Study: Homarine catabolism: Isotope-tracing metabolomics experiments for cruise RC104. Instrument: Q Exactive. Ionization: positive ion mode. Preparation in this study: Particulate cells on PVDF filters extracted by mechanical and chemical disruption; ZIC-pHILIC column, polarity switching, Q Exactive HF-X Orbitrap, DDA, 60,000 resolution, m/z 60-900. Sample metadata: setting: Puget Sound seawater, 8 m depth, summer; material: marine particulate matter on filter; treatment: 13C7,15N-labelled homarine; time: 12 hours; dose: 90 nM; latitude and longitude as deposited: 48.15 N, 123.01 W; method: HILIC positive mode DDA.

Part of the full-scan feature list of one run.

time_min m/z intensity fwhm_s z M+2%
12.49 308.9901 1.1e4 41 - -
12.49 139.0281 9.7e3 7 - -
12.49 301.9516 7.7e3 24 - -
12.51 113.0712 1.5e4 23 - -
12.51 89.0714 1.4e4 66 - -
12.51 353.9807 9.1e3 85 - -
12.51 220.0814 8.5e3 24 - -
12.54 265.0796 3.3e4 22 - -
12.54 67.0423 2.2e4 52 - -
12.54 114.9555 1.2e4 58 - -
12.54 86.0969 1.1e4 49 - -
12.54 120.1021 9.8e3 28 - -
12.54 164.6116 8.7e3 14 - -
12.56 123.3942 1.2e4 14 - -
12.56 246.1559 1.1e4 21 - -
12.56 359.1382 7.8e3 25 - -
12.56 524.8962 7.8e3 13 - -
12.56 663.8609 7.5e3 10 - -
12.56 275.0907 7.0e3 19 - -
12.56 180.1090 6.8e3 10 - -
12.56 142.0037 6.8e3 17 - -
12.58 134.0964 8.8e3 47 - -
12.58 382.9579 7.5e3 17 - -
12.61 95.0495 3.3e4 8 - -
12.61 164.0533 1.7e4 10 - -
12.61 199.1692 7.8e3 12 - -
12.61 199.1885 7.5e3 7 - -
12.61 225.9840 7.4e3 39 - -
12.61 83.0561 7.0e3 32 - -
12.63 158.0148 3.8e4 130 - -
12.63 123.0316 3.5e4 35 - -
12.63 83.0381 1.4e4 70 - -
12.63 123.0150 1.0e4 129 - -
12.63 240.9854 9.8e3 50 - -
12.63 648.8843 8.5e3 17 - -
12.63 512.8945 8.4e3 18 - -
12.63 182.0278 7.7e3 18 - -
12.65 206.0551 8.8e3 14 - -
12.65 416.9775 8.2e3 22 - -
12.65 230.2476 8.2e3 14 - -
12.65 145.0971 8.2e3 10 - -
12.68 123.0654 1.1e4 126 - -
12.68 336.3257 8.2e3 19 - -
12.68 112.0508 7.9e3 30 - -
12.70 98.9951 2.8e4 194 - -
12.70 123.0553 1.1e4 19 - -
12.70 280.9986 1.0e4 28 - -
12.70 253.9520 8.9e3 30 - -
12.70 130.1339 8.9e3 22 - -
12.70 315.0033 8.6e3 68 - -
12.70 83.0177 8.4e3 31 - -
12.72 238.0670 9.8e3 27 - -
12.72 329.9639 9.1e3 58 - -
12.72 219.0473 7.8e3 19 - -
12.72 112.0872 7.0e3 10 - -
12.75 156.9825 2.4e4 43 - -
12.75 179.0636 8.2e3 42 - -
12.75 158.1539 8.1e3 47 - -
12.75 642.8868 7.8e3 21 - -
12.75 138.0582 6.7e3 17 - -
12.77 182.0338 1.3e4 11 - -
12.77 116.1072 1.1e4 63 - -
12.77 164.6119 9.0e3 23 - -
12.77 543.9411 8.3e3 69 - -
12.79 684.2554 2.7e4 29 - -
12.79 122.6881 1.5e4 25 - -
12.79 123.3942 1.4e4 13 - -
12.79 197.0406 1.4e4 22 - -
12.79 125.0470 1.2e4 104 - -
12.79 311.9660 1.0e4 68 - -
12.79 201.0344 9.8e3 27 - -
12.79 88.0398 9.6e3 21 - -
12.79 163.5244 9.0e3 47 - -
12.79 146.0922 7.9e3 26 - -
12.79 104.0372 7.4e3 31 - -
12.79 375.1156 7.3e3 20 - -
12.82 139.0282 1.2e4 20 - -
12.82 503.9106 1.1e4 38 - -
12.82 847.3108 7.1e3 20 - -
12.82 115.0949 7.0e3 25 - -
12.82 286.9853 6.9e3 17 - -
12.82 160.0227 6.7e3 21 - -
12.84 142.0479 1.9e4 27 - -
12.84 99.0557 9.6e3 59 - -
12.84 206.9339 7.3e3 11 - -
12.86 115.0589 2.1e4 58 - -
12.86 123.0156 9.0e3 17 - -
12.86 663.8607 8.5e3 27 - -
12.86 129.0658 7.3e3 10 - -
12.86 304.9927 6.8e3 31 - -
12.89 123.0490 3.7e4 38 - -
12.89 106.0529 1.2e4 75 - -
12.89 558.9172 1.1e4 28 - -
12.91 417.1595 6.8e3 10 - -
12.93 173.0209 2.0e4 24 - -
12.93 394.0065 8.3e3 62 - -
12.93 216.1215 7.6e3 11 - -
12.93 186.1851 7.4e3 59 - -
12.93 63.0641 7.3e3 35 - -
12.96 846.3074 1.4e4 33 - -
12.96 123.3942 1.3e4 27 - -
12.96 290.2686 7.3e3 97 - -
12.98 173.9923 2.7e4 111 - -
12.98 240.1421 7.5e3 10 - -
12.98 268.9769 6.9e3 15 - -
13.01 277.1391 2.9e4 17 - -
13.01 214.1076 1.5e4 23 - -
13.01 325.0427 1.2e4 27 - -
13.01 167.0430 1.1e4 48 - -
13.01 415.9811 1.0e4 94 - -
13.01 160.0227 8.3e3 10 - -
13.01 153.0900 8.3e3 15 - -
13.03 98.9845 2.6e4 33 - -
13.03 338.0900 1.4e4 17 - -
13.03 168.0253 9.0e3 81 - -
13.03 261.1431 7.8e3 27 - -
13.03 439.1291 7.7e3 13 - -
13.03 229.1989 7.5e3 17 - -
13.03 197.9718 7.3e3 20 - -
13.05 201.0011 1.2e4 184 - -
13.08 74.5312 9.6e3 44 - -
13.08 140.0106 8.1e3 36 - -
13.08 499.9510 7.4e3 36 - -
13.08 111.5410 7.4e3 17 - -
13.10 440.1159 1.0e4 10 - -
13.10 128.0707 7.5e3 25 - -
13.10 132.9660 6.7e3 7 - -
13.13 170.0116 2.1e4 22 - -
13.13 112.0952 9.9e3 37 - -
13.13 134.1175 8.0e3 73 - -
13.15 544.9375 9.9e3 34 - -
13.15 183.0323 9.8e3 90 - -
13.15 162.9290 8.5e3 17 - -
13.18 284.9877 4.1e4 184 - -
13.18 280.1507 1.8e4 19 - -
13.18 183.0349 8.0e3 28 - -
13.18 115.0949 7.9e3 37 - -
13.20 102.0222 4.4e4 160 - -
13.20 95.0495 3.9e4 10 - -
13.20 397.9706 1.5e4 71 - -
13.20 289.0000 9.0e3 17 - -
13.20 83.0177 8.8e3 27 - -
13.20 145.0276 7.5e3 24 - -
13.20 300.9653 7.3e3 13 - -
13.22 297.1404 1.0e4 10 - -
13.22 253.9611 7.4e3 27 - -
13.22 276.1666 6.8e3 10 - -
13.25 328.9775 3.6e4 187 - -
13.25 212.9858 2.6e4 130 - -
13.25 68.0502 1.1e4 167 - -
13.25 164.6117 6.9e3 7 - -
13.27 347.1670 3.6e4 17 - -
13.27 319.1609 1.7e4 19 - -
13.27 219.0472 7.9e3 22 - -
13.27 144.0310 6.7e3 10 - -
13.29 335.0734 1.4e4 19 - -
13.29 301.9881 1.3e4 31 - -
13.29 647.8831 1.0e4 37 - -
13.29 325.1466 9.7e3 19 - -
13.29 308.1158 9.4e3 14 - -
13.32 163.0327 3.5e4 186 - -
13.32 344.9551 8.0e3 25 - -
13.34 221.0232 4.2e4 118 - -
13.34 75.0941 7.5e3 22 - -
13.34 208.1695 7.1e3 14 - -
13.37 232.0927 1.9e4 24 - -
13.37 222.0572 1.0e4 113 - -
13.37 142.0263 1.0e4 24 - -
13.37 416.9777 9.4e3 33 - -
13.37 101.0281 9.2e3 41 - -
13.37 181.9942 7.4e3 10 - -
13.37 283.9537 7.2e3 7 - -
13.37 147.0763 7.2e3 11 - -
13.37 187.1263 7.1e3 17 - -
13.39 383.3992 2.3e4 196 - -
13.39 140.0148 2.0e4 192 - -
13.39 283.1248 1.2e4 17 - -
13.39 330.9750 9.1e3 23 - -
13.39 240.0141 8.2e3 14 - -
13.39 242.9956 7.2e3 24 - -
13.39 153.0770 7.1e3 11 - -
13.39 257.1527 6.9e3 21 - -
13.41 305.1452 2.6e4 9 - -
13.41 375.1157 8.1e3 28 - -
13.41 165.0303 7.2e3 28 - -
13.46 95.0495 3.5e4 13 - -
13.46 157.9793 2.7e4 160 - -
13.46 99.9877 1.1e4 88 - -
13.46 503.9107 9.7e3 75 - -
13.46 269.9738 9.0e3 37 - -
13.46 125.0470 8.2e3 40 - -
13.48 142.0480 1.4e4 37 - -
13.48 240.9854 8.7e3 11 - -
13.48 158.1539 8.1e3 67 - -
13.48 280.9985 7.1e3 51 - -
13.48 90.0554 7.0e3 9 - -
13.51 307.9560 1.4e4 77 1 -
13.51 319.1148 1.1e4 40 - -
13.51 303.9587 9.9e3 86 - -
13.51 499.9510 8.0e3 20 - -
